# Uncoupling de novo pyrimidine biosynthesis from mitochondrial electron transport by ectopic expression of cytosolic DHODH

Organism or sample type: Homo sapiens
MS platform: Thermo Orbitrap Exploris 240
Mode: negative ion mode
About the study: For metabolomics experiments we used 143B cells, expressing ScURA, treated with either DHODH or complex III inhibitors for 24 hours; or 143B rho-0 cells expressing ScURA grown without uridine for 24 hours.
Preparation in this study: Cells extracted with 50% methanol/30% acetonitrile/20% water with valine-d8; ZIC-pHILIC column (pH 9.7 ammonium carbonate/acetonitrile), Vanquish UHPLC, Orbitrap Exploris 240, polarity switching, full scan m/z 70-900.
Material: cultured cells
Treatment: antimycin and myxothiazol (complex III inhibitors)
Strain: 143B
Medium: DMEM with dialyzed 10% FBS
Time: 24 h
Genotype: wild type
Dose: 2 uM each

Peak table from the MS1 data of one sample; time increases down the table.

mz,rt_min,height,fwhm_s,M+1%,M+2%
311.169,0.38,2.1e5,4,-,-
140.978,0.38,1.6e5,9,-,-
162.960,0.42,3.0e5,41,-,-
250.037,0.43,1.0e5,7,-,-
226.862,0.51,5.4e5,23,-,-
213.150,0.51,2.1e5,10,-,-
253.217,0.53,2.8e5,21,-,-
255.237,0.54,2.3e5,13,-,-
290.029,0.54,2.1e5,35,-,-
312.011,0.56,2.6e5,12,-,-
185.112,0.56,1.2e5,8,-,-
143.108,0.59,2.4e5,7,-,-
325.184,0.59,1.6e5,14,-,-
60.986,0.61,7.2e5,5,-,-
61.000,0.61,6.0e5,5,-,-
157.087,0.61,2.0e5,7,-,-
221.155,0.61,1.4e5,8,-,-
115.004,0.62,2.1e5,24,-,-
199.000,0.64,2.0e5,27,-,-
60.980,0.64,1.6e5,19,-,-
60.987,0.65,3.7e5,17,-,-
60.982,0.65,2.3e5,36,-,-
61.000,0.69,6.2e5,8,-,-
199.134,0.70,1.7e5,6,-,-
241.217,0.72,2.0e5,17,-,-
87.045,0.73,2.8e5,21,-,-
80.965,0.77,4.6e5,45,-,-
116.929,0.77,3.0e5,10,-,-
237.134,0.77,2.0e5,26,-,-
185.155,0.81,1.6e5,12,-,-
122.968,0.83,2.1e5,21,-,-
226.863,0.84,5.1e5,44,-,-
297.244,0.84,2.3e5,7,-,-
255.237,0.84,2.3e5,17,-,-
60.986,0.86,5.7e5,15,-,-
60.009,0.91,2.7e5,45,-,-
64.001,0.95,1.7e5,9,-,-
146.025,0.99,1.3e5,11,-,-
235.121,1.00,2.4e5,14,-,-
206.047,1.02,3.5e5,21,-,-
157.087,1.02,2.0e5,21,-,-
168.050,1.02,1.6e5,7,-,-
71.014,1.03,1.6e5,17,-,-
60.987,1.06,5.6e5,13,-,-
285.271,1.06,1.4e5,13,-,-
760.513,1.08,1.1e5,6,-,-
885.549,1.10,3.0e5,7,52,-
788.545,1.10,3.0e5,12,-,-
485.281,1.10,2.5e5,7,-,-
764.522,1.10,1.7e5,8,-,-
387.155,1.11,4.5e5,6,-,-
485.068,1.11,2.8e5,6,-,-
199.000,1.11,1.4e5,10,-,-
820.571,1.13,7.6e5,10,-,-
61.000,1.13,6.2e5,11,-,-
792.539,1.13,2.3e5,7,-,-
561.281,1.13,1.8e5,8,-,-
325.184,1.14,1.3e6,17,-,-
505.219,1.14,1.1e6,16,36,-
273.127,1.14,6.6e5,9,-,-
846.586,1.14,3.9e5,14,-,-
473.282,1.14,3.2e5,11,-,-
555.272,1.14,2.7e5,15,-,-
748.528,1.14,2.1e5,9,-,-
751.548,1.14,2.1e5,6,-,-
789.548,1.14,1.7e5,5,-,-
61.005,1.14,1.5e5,12,-,-
60.986,1.16,4.8e5,6,-,-
548.189,1.16,2.1e5,15,-,-
767.543,1.16,1.8e5,7,-,-
171.066,1.16,1.2e5,8,-,-
309.174,1.17,4.3e5,10,-,-
821.574,1.17,4.1e5,9,-,-
312.172,1.17,3.9e5,16,-,-
61.001,1.17,2.3e5,27,-,-
339.199,1.19,6.2e5,17,-,-
282.252,1.19,2.9e5,10,-,-
397.226,1.19,2.8e5,13,-,-
742.539,1.19,2.6e5,8,-,-
722.512,1.19,2.4e5,15,-,-
297.153,1.20,1.0e6,14,22,-
60.991,1.20,7.8e5,5,-,-
60.987,1.20,6.3e5,11,-,-
766.539,1.20,4.1e5,12,-,-
353.200,1.20,3.6e5,14,-,-
454.162,1.20,3.6e5,10,-,-
750.544,1.20,3.1e5,9,-,-
154.087,1.20,1.7e5,14,-,-
311.169,1.22,2.0e6,15,-,-
565.277,1.22,6.0e5,14,36,-
326.188,1.22,3.4e5,9,-,-
281.249,1.23,1.3e6,17,-,-
248.080,1.23,4.7e5,15,-,-
294.982,1.23,2.5e5,9,-,-
537.245,1.23,2.3e5,16,-,-
218.986,1.23,2.3e5,8,-,-
388.252,1.23,2.2e5,15,-,-
61.002,1.23,2.0e5,13,-,-
451.306,1.23,2.0e5,9,-,-
250.145,1.25,1.5e6,11,17,-
509.288,1.25,2.0e5,18,-,-
265.148,1.27,1.2e6,12,15,-
395.243,1.27,1.1e6,19,-,-
241.217,1.27,4.4e5,13,-,-
209.085,1.27,3.6e5,8,-,-
251.096,1.27,3.3e5,11,-,-
291.160,1.27,3.3e5,15,-,-
303.233,1.27,2.3e5,16,-,-
262.976,1.27,1.8e5,6,-,-
227.202,1.28,1.5e6,15,18,-
199.170,1.28,1.2e6,12,17,-
528.273,1.28,9.5e5,19,-,-
239.129,1.28,7.9e5,7,-,-
253.217,1.28,5.7e5,15,25,-
269.139,1.28,5.0e5,9,-,-
297.244,1.28,3.2e5,9,-,-
244.138,1.28,3.2e5,7,-,-
279.160,1.28,2.9e5,11,-,-
619.289,1.28,2.5e5,19,-,-
279.233,1.28,2.4e5,16,-,-
221.155,1.28,2.3e5,15,-,-
115.004,1.28,1.8e5,19,-,-
231.176,1.28,1.4e5,7,-,-
153.069,1.28,8.7e4,7,-,-
393.228,1.30,4.6e5,18,-,-
248.582,1.30,2.7e5,11,-,-
235.121,1.30,1.4e5,8,-,-
309.170,1.31,7.3e5,12,20,-
311.187,1.31,4.0e5,10,-,-
185.155,1.31,3.2e5,11,-,-
385.165,1.31,2.8e5,17,-,-
524.278,1.31,1.8e5,18,-,-
398.266,1.31,1.6e5,9,-,-
247.170,1.31,1.4e5,7,-,-
275.165,1.33,3.4e5,13,-,-
551.261,1.33,3.3e5,17,-,-
552.274,1.33,2.5e5,11,-,-
212.979,1.33,1.6e5,6,-,-
294.244,1.33,1.5e5,9,-,-
241.145,1.33,1.4e5,10,-,-
236.106,1.33,1.3e5,7,-,-
500.278,1.34,7.7e5,17,37,-
61.000,1.34,5.5e5,12,-,-
265.108,1.34,4.2e5,12,-,-
168.989,1.34,3.4e5,7,-,-
213.186,1.34,2.6e5,19,-,-
522.283,1.34,2.5e5,14,-,-
597.304,1.34,2.2e5,17,-,-
388.155,1.34,1.7e5,15,-,-
233.155,1.36,1.2e6,16,18,-
239.060,1.36,7.2e5,9,-,-
205.160,1.36,6.2e5,20,-,-
396.247,1.36,3.1e5,14,-,-
529.276,1.36,3.0e5,20,-,-
498.289,1.36,2.6e5,9,-,-
253.145,1.36,2.4e5,11,-,-
411.238,1.36,2.0e5,16,-,-
61.005,1.36,1.3e5,7,-,-
171.139,1.37,1.2e6,10,-,-
223.028,1.37,4.0e5,8,-,-
556.325,1.37,3.9e5,21,-,-
74.007,1.37,3.8e5,6,-,-
478.294,1.37,2.4e5,14,-,-
269.249,1.37,2.3e5,21,-,-
296.260,1.37,1.9e5,10,-,-
61.014,1.37,1.1e5,6,-,-
667.190,1.39,1.6e6,7,37,-
163.062,1.39,7.8e5,17,-,-
544.179,1.39,3.5e5,9,-,-
162.982,1.39,3.3e5,9,-,-
235.170,1.39,2.0e5,9,-,-
729.342,1.39,1.8e5,7,-,-
283.259,1.39,1.6e5,11,-,-
282.098,1.41,9.8e5,8,-,-
265.181,1.41,3.1e5,14,-,-
690.175,1.41,2.6e5,7,-,-
431.068,1.41,2.5e5,7,-,-
355.073,1.41,2.2e5,11,-,-
213.150,1.41,1.6e5,8,-,-
60.987,1.42,4.9e5,11,-,-
211.134,1.42,4.2e5,11,-,-
223.134,1.42,3.7e5,19,-,-
396.086,1.42,3.7e5,7,-,-
212.075,1.42,3.6e5,10,-,-
689.172,1.42,3.4e5,6,-,-
433.016,1.42,3.1e5,7,-,-
448.306,1.42,2.6e5,9,-,-
60.969,1.42,1.5e5,6,-,-
418.069,1.42,1.5e5,9,-,-
417.073,1.44,7.8e5,10,-,-
339.181,1.44,7.4e5,11,-,-
143.108,1.44,5.1e5,8,-,-
185.118,1.44,3.4e5,10,-,-
312.255,1.44,2.5e5,13,-,-
211.098,1.44,1.5e5,5,-,-
242.176,1.45,1.9e6,7,13,-
237.113,1.45,2.8e5,7,-,-
528.294,1.45,2.2e5,9,-,-
283.102,1.45,1.9e5,7,-,-
307.112,1.45,1.8e5,6,-,-
166.040,1.45,1.8e5,8,-,-
283.192,1.45,1.3e5,6,-,-
153.092,1.47,2.7e5,6,-,-
221.118,1.47,2.6e5,8,-,-
219.103,1.47,2.2e5,8,-,-
285.126,1.47,1.4e5,5,-,-
61.000,1.48,6.1e5,8,-,-
243.171,1.48,2.9e5,6,-,-
199.098,1.48,2.4e5,12,-,-
237.134,1.48,2.1e5,20,-,-
228.161,1.50,1.4e6,5,-,-
213.077,1.50,1.9e5,7,-,-
225.113,1.50,1.8e5,6,-,-
360.238,1.50,1.6e5,7,-,-
582.341,1.51,5.4e5,20,-,-
229.156,1.51,4.4e5,5,-,-
129.092,1.51,2.1e5,9,-,-
554.310,1.51,1.8e5,11,-,-
201.113,1.51,1.8e5,7,-,-
209.013,1.51,1.5e5,6,-,-
171.103,1.53,1.2e6,9,-,-
73.030,1.53,5.8e5,49,-,-
187.007,1.53,3.7e5,7,-,-
295.094,1.53,2.9e5,5,-,-
214.145,1.55,6.8e5,4,-,-
115.077,1.55,5.6e5,6,-,-
183.103,1.55,4.4e5,6,-,-
157.087,1.55,4.3e5,7,-,-
89.043,1.55,3.3e5,15,-,-
105.038,1.55,2.5e5,6,-,-
169.087,1.55,2.0e5,7,-,-
202.109,1.56,1.7e6,3,-,-
188.093,1.56,5.6e5,4,-,-
226.863,1.56,4.8e5,16,-,-
187.098,1.56,4.7e5,4,-,-
185.082,1.56,3.9e5,7,-,-
171.066,1.56,3.8e5,6,-,-
143.071,1.56,2.9e5,34,-,-
283.119,1.58,1.3e6,5,13,-
115.040,1.58,9.8e5,14,-,-
87.045,1.58,3.8e5,27,-,-
228.126,1.58,3.0e5,5,-,-
116.929,1.58,2.7e5,11,-,-
85.030,1.59,3.5e5,15,-,-
60.009,1.59,2.9e5,57,-,-
84.009,1.59,2.8e5,28,-,-
60.996,1.61,7.3e5,5,-,-
178.903,1.61,2.7e5,10,-,-
176.039,1.61,1.4e5,6,-,-
101.061,1.62,1.7e6,23,-,-
307.112,1.62,1.3e6,8,20,-
169.098,1.62,3.3e5,24,-,-
98.967,1.62,2.3e5,20,-,-
281.161,1.62,2.2e5,33,-,-
174.957,1.64,3.9e5,14,-,-
352.040,1.64,2.8e5,5,-,-
71.014,1.67,1.6e5,15,-,-
170.997,1.67,1.5e5,15,-,-
121.030,1.70,2.1e5,19,-,-
159.066,1.70,1.3e5,7,-,-
185.155,1.70,1.3e5,18,-,-
281.099,1.72,4.3e5,11,-,-
88.040,1.72,2.6e5,12,-,-
91.022,1.73,1.2e6,42,-,-
240.085,1.73,9.5e5,8,-,-
429.191,1.73,2.7e5,11,-,-
226.863,1.75,4.7e5,19,-,-
262.067,1.75,3.1e5,10,-,-
259.120,1.75,2.6e5,14,-,-
355.044,1.75,1.8e5,10,-,-
241.217,1.75,1.2e5,7,-,-
74.991,1.76,1.6e5,6,-,-
415.023,1.76,1.3e5,8,-,-
93.035,1.78,3.1e5,14,-,-
82.030,1.78,2.0e5,9,-,-
106.041,1.79,8.9e5,4,-,-
83.025,1.79,2.5e5,7,-,-
547.266,1.79,1.4e5,5,-,-
269.249,1.79,1.1e5,7,-,-
199.134,1.81,1.6e5,13,-,-
206.047,1.83,3.3e5,47,-,-
60.999,1.87,5.0e5,6,-,-
100.986,1.87,2.9e5,32,-,-
205.160,1.87,1.6e5,9,-,-
74.025,1.87,1.5e5,21,-,-
257.240,1.87,1.4e5,8,-,-
250.037,1.89,1.5e5,11,-,-
228.932,1.90,2.5e5,24,-,-
60.999,1.93,5.3e5,8,-,-
312.011,1.93,2.2e5,30,-,-
122.968,1.98,2.2e5,22,-,-
237.134,2.01,1.7e5,13,-,-
93.035,2.01,1.2e5,7,-,-
128.997,2.04,2.7e5,30,-,-
167.058,2.04,1.8e5,18,-,-
115.076,2.04,1.6e5,8,-,-
71.014,2.04,1.4e5,16,-,-
89.043,2.06,3.1e5,22,-,-
188.939,2.07,1.8e5,12,-,-
157.087,2.09,1.4e5,8,-,-
77.013,2.14,8.2e5,22,-,-
98.949,2.15,6.1e5,6,-,-
75.011,2.15,2.4e5,14,-,-
100.986,2.17,2.3e5,7,-,-
221.155,2.18,2.1e5,22,-,-
61.000,2.20,4.7e5,12,-,-
162.960,2.20,2.1e5,27,-,-
226.863,2.22,4.9e5,38,-,-
283.259,2.22,1.8e5,8,-,-
285.271,2.22,1.2e5,10,-,-
60.991,2.23,7.5e5,5,-,-
75.010,2.23,7.1e5,19,-,-
60.987,2.23,5.8e5,9,-,-
325.184,2.23,3.5e5,13,-,-
61.005,2.23,1.9e5,31,-,-
129.092,2.28,1.4e5,9,-,-
60.987,2.29,5.3e5,8,-,-
311.169,2.29,3.2e5,11,-,-
339.199,2.29,2.0e5,13,-,-
115.076,2.31,2.9e5,20,-,-
293.176,2.33,3.6e5,22,-,-
281.249,2.34,3.0e5,18,-,-
235.121,2.34,2.7e5,14,-,-
281.161,2.34,2.2e5,10,-,-
108.996,2.34,1.5e5,13,-,-
205.160,2.36,2.6e5,24,-,-
257.240,2.36,2.4e5,22,-,-
143.108,2.36,2.3e5,38,-,-
157.087,2.36,2.1e5,10,-,-
115.040,2.37,1.1e6,12,-,-
283.119,2.37,3.2e5,13,-,-
115.004,2.37,2.1e5,8,-,-
352.040,2.39,7.2e5,4,-,-
375.030,2.39,6.5e5,5,-,-
154.087,2.39,3.2e5,5,-,-
564.136,2.39,2.4e5,6,-,-
143.071,2.39,2.3e5,24,-,-
185.082,2.39,2.0e5,6,-,-
513.155,2.40,1.4e6,3,-,-
176.021,2.40,1.2e6,6,-,-
176.039,2.40,1.0e6,3,-,-
187.109,2.40,8.2e5,4,-,-
129.056,2.40,6.2e5,5,-,-
426.285,2.40,5.1e5,21,32,-
134.047,2.40,3.6e5,4,-,-
171.066,2.40,3.0e5,7,-,-
60.009,2.40,2.6e5,14,-,-
226.552,2.42,1.5e6,5,34,-
376.133,2.42,6.7e5,4,-,-
87.045,2.42,6.6e5,6,-,-
217.119,2.42,5.1e5,10,-,-
121.041,2.42,4.9e5,5,-,-
199.000,2.42,2.2e5,71,-,-
258.146,2.44,2.3e5,7,-,-
314.115,2.44,1.3e5,4,-,-
85.030,2.45,7.0e5,5,-,-
269.249,2.45,1.8e5,37,-,-
137.036,2.47,3.9e5,7,-,-
206.047,2.47,3.3e5,19,-,-
167.058,2.47,1.4e5,11,-,-
61.005,2.48,1.7e5,7,-,-
297.244,2.50,2.1e5,41,-,-
241.217,2.50,2.1e5,57,-,-
122.025,2.51,6.7e5,8,-,-
166.051,2.53,3.2e5,12,-,-
157.087,2.58,2.1e5,8,-,-
205.160,2.59,2.2e5,23,-,-
178.903,2.59,1.7e5,15,-,-
129.092,2.59,1.3e5,10,-,-
61.009,2.61,1.3e5,10,-,-
204.067,2.62,2.0e5,12,-,-
192.034,2.64,2.9e5,14,-,-
283.259,2.64,1.8e5,8,-,-
169.098,2.64,1.7e5,21,-,-
61.000,2.67,6.7e5,5,-,-
281.249,2.67,1.9e5,10,-,-
60.986,2.68,7.2e5,10,-,-
262.067,2.72,4.0e5,32,-,-
115.076,2.72,2.2e5,28,-,-
255.089,2.72,1.8e5,10,-,-
71.014,2.73,2.2e5,30,-,-
316.080,2.73,1.7e5,16,-,-
226.863,2.75,4.9e5,35,-,-
303.081,2.75,3.5e5,22,-,-
407.146,2.75,1.9e5,11,-,-
88.040,2.76,5.6e5,18,-,-
700.289,2.76,2.4e5,12,-,-
255.237,2.76,2.0e5,9,-,-
241.089,2.76,1.9e5,12,-,-
143.107,2.76,1.1e5,6,-,-
429.191,2.78,6.4e5,24,-,-
166.994,2.78,1.2e5,7,-,-
60.009,2.79,2.3e5,12,-,-
456.235,2.81,3.6e5,9,-,-
215.129,2.81,1.4e5,8,-,-
459.196,2.82,1.5e6,15,-,-
240.085,2.82,1.4e6,26,-,-
220.107,2.82,4.7e5,15,-,-
303.110,2.82,2.8e5,26,-,-
281.099,2.84,8.4e5,25,-,-
